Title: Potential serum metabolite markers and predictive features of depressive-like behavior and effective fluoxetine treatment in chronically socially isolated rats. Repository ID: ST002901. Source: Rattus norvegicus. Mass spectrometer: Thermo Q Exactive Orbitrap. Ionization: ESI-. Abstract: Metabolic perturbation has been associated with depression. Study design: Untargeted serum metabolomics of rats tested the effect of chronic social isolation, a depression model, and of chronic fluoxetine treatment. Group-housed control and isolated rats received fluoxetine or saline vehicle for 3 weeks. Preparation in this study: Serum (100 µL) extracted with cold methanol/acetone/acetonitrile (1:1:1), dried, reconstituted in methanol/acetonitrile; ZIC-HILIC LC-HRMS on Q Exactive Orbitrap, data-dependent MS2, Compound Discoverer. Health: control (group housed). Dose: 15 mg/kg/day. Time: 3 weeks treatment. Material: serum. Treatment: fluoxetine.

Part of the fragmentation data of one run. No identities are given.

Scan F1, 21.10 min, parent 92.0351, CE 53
Major, above 20% of base peak: 92.0353. Minor, below 20%: 59.1767, 59.5005, 64.0363, 71.1116, 89.6862.

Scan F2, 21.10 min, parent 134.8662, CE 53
Major, above 20% of base peak: 134.8668. Minor, below 20%: 52.9930, 56.0218, 79.0637, 85.8995, 89.0249, 99.8924.

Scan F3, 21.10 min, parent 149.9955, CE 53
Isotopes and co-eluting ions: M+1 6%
Major, above 20% of base peak: 55.7122, 57.3402, 60.3475, 71.4439, 88.1319, 94.7983, 149.9952.

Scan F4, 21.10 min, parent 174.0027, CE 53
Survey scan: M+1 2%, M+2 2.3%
Major, above 20% of base peak: 61.9882. Minor, below 20%: 54.1379, 73.8699, 78.4628, 119.6752, 119.7286, 129.1067, 138.0994.

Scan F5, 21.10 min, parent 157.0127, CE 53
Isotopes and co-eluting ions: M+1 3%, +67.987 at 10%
Major, above 20% of base peak: 79.1705, 82.5293, 89.0253, 125.8429. Minor, below 20%: 52.7807, 52.8702, 66.4929, 73.2054, 73.2101, 86.7584.

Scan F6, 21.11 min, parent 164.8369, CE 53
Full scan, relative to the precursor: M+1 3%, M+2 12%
Major, above 20% of base peak: 88.0127, 94.9184, 141.9259, 164.8368.

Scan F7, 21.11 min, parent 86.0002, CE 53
Major, above 20% of base peak: 55.0103, 64.2945, 70.4385, 72.6513, 86.0004.

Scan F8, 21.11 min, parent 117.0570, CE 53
Major, above 20% of base peak: 54.8976, 73.0297, 99.9266.

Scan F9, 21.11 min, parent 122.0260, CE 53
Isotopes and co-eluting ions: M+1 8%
Major, above 20% of base peak: 56.9744, 61.9882, 94.0305, 122.0262.

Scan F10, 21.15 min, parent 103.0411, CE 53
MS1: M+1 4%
Major, above 20% of base peak: 57.0344, 59.0137, 73.0296, 83.8776, 103.0412.

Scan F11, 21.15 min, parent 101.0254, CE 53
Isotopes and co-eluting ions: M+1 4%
Major, above 20% of base peak: 54.8551, 55.1158, 70.1144, 73.0295, 73.4317, 74.3005.

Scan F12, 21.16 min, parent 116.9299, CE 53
Major, above 20% of base peak: 89.1235, 91.9752, 99.9270, 116.9301.

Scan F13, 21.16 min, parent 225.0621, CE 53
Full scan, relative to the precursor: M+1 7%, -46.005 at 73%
Major, above 20% of base peak: 56.2091, 72.8425, 73.0943, 78.3922, 91.8406, 120.5843, 123.3917, 180.9267.

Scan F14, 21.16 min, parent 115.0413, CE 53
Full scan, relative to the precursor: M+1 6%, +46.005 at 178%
Major, above 20% of base peak: 53.9986, 54.5711, 56.3239, 63.2846, 63.5389, 78.4969, 78.5017.

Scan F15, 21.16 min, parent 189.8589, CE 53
Major, above 20% of base peak: 54.2961, 154.2129.

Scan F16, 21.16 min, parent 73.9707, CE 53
Major, above 20% of base peak: 51.3804, 54.4563, 54.7533, 55.8588, 57.8981, 58.0013, 59.0320, 60.0879, 60.9343, 63.0742, 63.5892, 64.9656, 65.2042, 67.1001, 70.0561, 72.1119, 72.4467, 73.9705.

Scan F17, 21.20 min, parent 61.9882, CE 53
Major, above 20% of base peak: 61.9882.

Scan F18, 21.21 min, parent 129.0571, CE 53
Major, above 20% of base peak: 51.6933, 57.0898, 62.4700, 69.8671, 74.1979, 84.9437, 129.0570.

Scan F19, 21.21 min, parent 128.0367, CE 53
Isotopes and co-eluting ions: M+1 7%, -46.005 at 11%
Major, above 20% of base peak: 53.9818, 96.9993, 128.0365.

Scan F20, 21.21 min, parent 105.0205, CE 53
Major, above 20% of base peak: 52.8252, 53.5231, 55.7633, 57.5048, 62.0023, 66.1931, 68.8245, 69.1212, 80.9627.

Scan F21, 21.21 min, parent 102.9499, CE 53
Major, above 20% of base peak: 57.0344, 59.0137, 73.0296, 90.0537.

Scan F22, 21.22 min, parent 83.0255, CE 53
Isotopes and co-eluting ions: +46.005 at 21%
Major, above 20% of base peak: 52.4674, 53.0832, 54.7373, 59.3310, 67.4004, 72.6063, 74.9160, 83.0255.

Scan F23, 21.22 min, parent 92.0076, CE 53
Major, above 20% of base peak: 56.2307, 56.8407, 80.4360, 81.1870.

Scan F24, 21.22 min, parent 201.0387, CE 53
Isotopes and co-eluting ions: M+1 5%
Major, above 20% of base peak: 58.0842, 86.9034, 89.0252, 91.9753, 179.0425.

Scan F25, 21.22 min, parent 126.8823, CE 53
Major, above 20% of base peak: 56.9106, 58.2105, 60.4240, 61.6603, 82.9467, 85.2506, 94.2676.

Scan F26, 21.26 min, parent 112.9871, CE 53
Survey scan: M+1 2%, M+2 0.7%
Major, above 20% of base peak: 68.9958. Minor, below 20%: 64.8226, 72.2007, 79.8081, 84.7816, 88.5985.

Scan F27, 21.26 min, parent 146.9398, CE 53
Major, above 20% of base peak: 61.9882. Minor, below 20%: 89.0249, 102.9501, 118.8894, 137.8969.

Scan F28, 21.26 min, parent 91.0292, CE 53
Major, above 20% of base peak: 55.9540, 66.9155, 71.0029, 91.0294.

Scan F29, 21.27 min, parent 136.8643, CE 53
Major, above 20% of base peak: 59.4208, 72.5410, 93.0354, 103.2203, 136.8643. Minor, below 20%: 62.7182, 73.9627, 107.6027, 130.4269.

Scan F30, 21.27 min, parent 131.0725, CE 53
Major, above 20% of base peak: 69.5159, 79.1897, 81.5412, 85.0663, 124.7191, 131.0728.

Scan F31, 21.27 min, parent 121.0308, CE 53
Major, above 20% of base peak: 121.0307. Minor, below 20%: 58.5343, 81.2301, 102.3864, 112.8610.

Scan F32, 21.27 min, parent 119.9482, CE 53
Major, above 20% of base peak: 61.9882. Minor, below 20%: 56.0241, 71.8999, 92.0618.

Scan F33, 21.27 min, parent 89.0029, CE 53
Major, above 20% of base peak: 71.0139, 87.0093.

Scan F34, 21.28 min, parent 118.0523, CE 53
Major, above 20% of base peak: 59.4978, 63.2956, 70.5422, 70.8613, 74.0250, 86.4046, 111.3867.

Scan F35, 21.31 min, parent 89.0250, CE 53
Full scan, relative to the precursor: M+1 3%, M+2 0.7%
Major, above 20% of base peak: 89.0252. Minor, below 20%: 71.0139, 87.0094.

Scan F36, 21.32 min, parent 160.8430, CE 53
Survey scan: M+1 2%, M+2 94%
Major, above 20% of base peak: 160.8434. Minor, below 20%: 50.2595, 50.8129, 105.2823, 117.4956.

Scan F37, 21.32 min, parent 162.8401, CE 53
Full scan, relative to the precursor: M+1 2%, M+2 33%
Major, above 20% of base peak: 162.8401. Minor, below 20%: 71.6230, 79.0703, 91.7146, 91.7835, 119.1047.

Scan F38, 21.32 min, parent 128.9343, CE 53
Major, above 20% of base peak: 54.5332, 64.5785, 67.3819, 68.2011, 69.5505, 73.0246, 84.5070, 84.9434, 97.5462, 110.5238.

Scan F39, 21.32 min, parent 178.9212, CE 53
Major, above 20% of base peak: 63.0640, 87.0094, 89.0984, 91.9722, 91.9776, 106.0424.

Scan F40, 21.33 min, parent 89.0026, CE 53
Major, above 20% of base peak: 71.0139, 87.0094. Minor, below 20%: 72.9932.

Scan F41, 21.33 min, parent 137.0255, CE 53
Major, above 20% of base peak: 93.0354. Minor, below 20%: 55.0208, 69.0778, 92.8972.

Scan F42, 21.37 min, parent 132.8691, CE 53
Major, above 20% of base peak: 132.8690. Minor, below 20%: 54.4875, 67.4026, 91.9754.

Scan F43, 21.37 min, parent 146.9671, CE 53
Major, above 20% of base peak: 61.9882. Minor, below 20%: 55.9988, 87.9260, 89.0249, 102.9506, 122.8643.

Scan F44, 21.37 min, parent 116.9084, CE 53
Major, above 20% of base peak: 60.2925, 71.0507, 77.4139, 86.2564, 99.9269.

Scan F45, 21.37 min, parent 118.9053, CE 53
Major, above 20% of base peak: 54.0744, 59.9258, 63.0802, 91.9769.

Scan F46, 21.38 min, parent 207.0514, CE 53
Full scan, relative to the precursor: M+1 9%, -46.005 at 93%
Major, above 20% of base peak: 51.6863, 62.5199, 62.7021, 83.7849, 84.0629, 87.4758, 101.7214, 161.0467.

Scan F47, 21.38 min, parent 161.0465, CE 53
Major, above 20% of base peak: 53.8510, 55.8071, 55.8099, 56.3547, 96.9351, 107.6221, 144.6909.

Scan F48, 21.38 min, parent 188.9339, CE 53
Major, above 20% of base peak: 53.9833, 80.0258, 105.0585, 120.9898, 142.8893.

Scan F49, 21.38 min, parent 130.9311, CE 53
Major, above 20% of base peak: 52.7117, 53.4861, 54.1760, 65.9174, 70.1666, 73.6050.

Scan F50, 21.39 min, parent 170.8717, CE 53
Major, above 20% of base peak: 62.3420, 64.4638, 68.4173, 68.6936.

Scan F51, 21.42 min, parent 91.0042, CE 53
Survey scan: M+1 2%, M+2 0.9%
Major, above 20% of base peak: 51.3816, 51.6818, 55.2971, 61.5721, 69.1166, 70.8523.

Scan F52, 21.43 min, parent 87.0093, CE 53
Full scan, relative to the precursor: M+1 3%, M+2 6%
Major, above 20% of base peak: 59.2561, 68.0758, 72.8445, 87.0093.

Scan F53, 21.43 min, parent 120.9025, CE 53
Major, above 20% of base peak: 60.3653, 63.7007, 68.9676, 116.7983, 119.1905.

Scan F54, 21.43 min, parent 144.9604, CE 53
Major, above 20% of base peak: 60.1966, 65.5100, 65.6868, 79.6027, 94.7719, 109.5698, 125.2315, 143.2487.

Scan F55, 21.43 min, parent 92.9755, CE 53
Major, above 20% of base peak: 55.2515, 56.7544, 65.0145, 88.7863.

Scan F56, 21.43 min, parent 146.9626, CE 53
Major, above 20% of base peak: 61.9882. Minor, below 20%: 58.0765, 67.9221, 71.9765, 87.9262, 110.9255.

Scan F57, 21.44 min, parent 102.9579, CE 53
Major, above 20% of base peak: 57.0343, 59.0136, 73.0296.

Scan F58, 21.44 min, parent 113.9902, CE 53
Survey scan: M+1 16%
Major, above 20% of base peak: 55.0007, 60.9770, 71.0366, 92.8819.

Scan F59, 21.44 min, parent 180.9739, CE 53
Major, above 20% of base peak: 55.6828, 77.2258, 98.1619.

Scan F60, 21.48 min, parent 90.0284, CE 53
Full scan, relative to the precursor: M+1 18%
Major, above 20% of base peak: 90.0285. Minor, below 20%: 59.8995, 61.3198, 71.4043.

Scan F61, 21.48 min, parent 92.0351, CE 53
Major, above 20% of base peak: 92.0353. Minor, below 20%: 69.3669, 81.4647, 90.3547.

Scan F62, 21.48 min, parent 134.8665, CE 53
Major, above 20% of base peak: 134.8665. Minor, below 20%: 51.1591, 55.4060, 89.0252, 113.5236, 123.9796.

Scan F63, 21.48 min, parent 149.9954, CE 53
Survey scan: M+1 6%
Major, above 20% of base peak: 52.2415, 85.7783, 89.6250, 91.9763.

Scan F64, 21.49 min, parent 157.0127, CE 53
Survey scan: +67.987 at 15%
Major, above 20% of base peak: 89.0250. Minor, below 20%: 58.1446, 58.7510, 62.7223, 67.1404, 82.6316, 91.9735.

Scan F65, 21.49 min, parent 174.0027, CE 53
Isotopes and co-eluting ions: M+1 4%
Major, above 20% of base peak: 61.9882. Minor, below 20%: 60.9901, 61.9385, 62.0741.

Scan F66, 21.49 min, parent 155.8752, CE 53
Major, above 20% of base peak: 57.9755, 155.8755. Minor, below 20%: 62.9882, 79.8703, 91.9744.

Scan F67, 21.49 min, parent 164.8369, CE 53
Major, above 20% of base peak: 50.6980, 58.2138, 71.3660, 88.6245, 94.6969, 95.0275, 164.8365.

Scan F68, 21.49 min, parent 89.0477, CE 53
Major, above 20% of base peak: 71.0140, 87.0093. Minor, below 20%: 72.9934.

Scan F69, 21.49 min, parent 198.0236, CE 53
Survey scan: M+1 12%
Major, above 20% of base peak: 63.9622, 73.0186, 152.0116, 164.2014.

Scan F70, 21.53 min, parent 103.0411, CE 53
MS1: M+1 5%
Major, above 20% of base peak: 57.0343, 59.0136, 73.0296, 103.0412.

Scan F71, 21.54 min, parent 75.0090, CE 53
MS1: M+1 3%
Major, above 20% of base peak: 75.0090. Minor, below 20%: 56.9992.

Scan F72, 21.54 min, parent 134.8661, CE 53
Major, above 20% of base peak: 134.8669. Minor, below 20%: 55.6403, 74.4551, 78.3351, 83.4278, 88.3817, 89.0246, 100.5548, 121.4872.

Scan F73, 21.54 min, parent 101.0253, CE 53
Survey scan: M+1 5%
Major, above 20% of base peak: 53.6016, 59.0137, 66.7602, 73.0297.

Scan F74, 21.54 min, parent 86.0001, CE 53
Major, above 20% of base peak: 53.0056, 53.5394, 57.0999, 59.5402, 61.4159, 62.1261, 86.0001.
